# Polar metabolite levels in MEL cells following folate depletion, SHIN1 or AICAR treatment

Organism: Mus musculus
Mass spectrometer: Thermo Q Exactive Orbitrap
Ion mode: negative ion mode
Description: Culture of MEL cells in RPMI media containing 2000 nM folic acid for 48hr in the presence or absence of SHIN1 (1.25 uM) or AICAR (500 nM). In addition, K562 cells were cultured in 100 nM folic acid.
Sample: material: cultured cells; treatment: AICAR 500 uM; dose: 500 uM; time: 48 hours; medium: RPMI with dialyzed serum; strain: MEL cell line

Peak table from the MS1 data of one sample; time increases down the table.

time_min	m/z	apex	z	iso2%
12.07	229.046	1.1e5	-	-
12.07	135.024	1.0e5	-	-
12.07	376.052	9.8e4	-	-
12.07	203.019	8.2e4	-	-
12.07	139.015	8.0e4	-	-
12.07	558.037	7.9e4	-	-
12.07	349.041	7.0e4	-	-
12.07	244.046	7.0e4	-	-
12.11	304.982	9.3e5	-	-
12.11	417.022	6.0e5	1	-
12.11	259.973	2.6e5	-	-
12.11	118.942	1.9e5	-	-
12.11	174.937	1.8e5	-	-
12.11	302.966	1.8e5	-	-
12.11	252.914	1.3e5	-	-
12.11	125.035	1.3e5	-	-
12.11	138.970	1.1e5	-	-
12.11	540.937	1.0e5	-	-
12.11	507.972	1.0e5	1	-
12.11	616.926	8.8e4	-	-
12.11	272.041	8.3e4	-	-
12.11	367.051	7.0e4	-	-
12.15	246.025	6.6e5	1	-
12.15	347.025	5.6e5	-	-
12.15	288.987	3.9e5	-	-
12.15	85.029	3.2e5	-	-
12.15	98.956	2.7e5	-	-
12.15	500.959	2.5e5	2	-
12.15	252.959	2.1e5	-	-
12.15	272.088	2.1e5	-	-
12.15	343.993	2.0e5	-	-
12.15	318.046	1.9e5	-	-
12.15	196.923	1.8e5	-	-
12.15	511.943	1.5e5	2	-
12.15	522.939	1.0e5	-	-
12.15	216.909	9.4e4	-	-
12.15	534.934	7.8e4	-	-
12.15	323.028	7.4e4	-	-
12.19	442.017	6.4e5	1	-
12.19	402.995	4.2e5	1	-
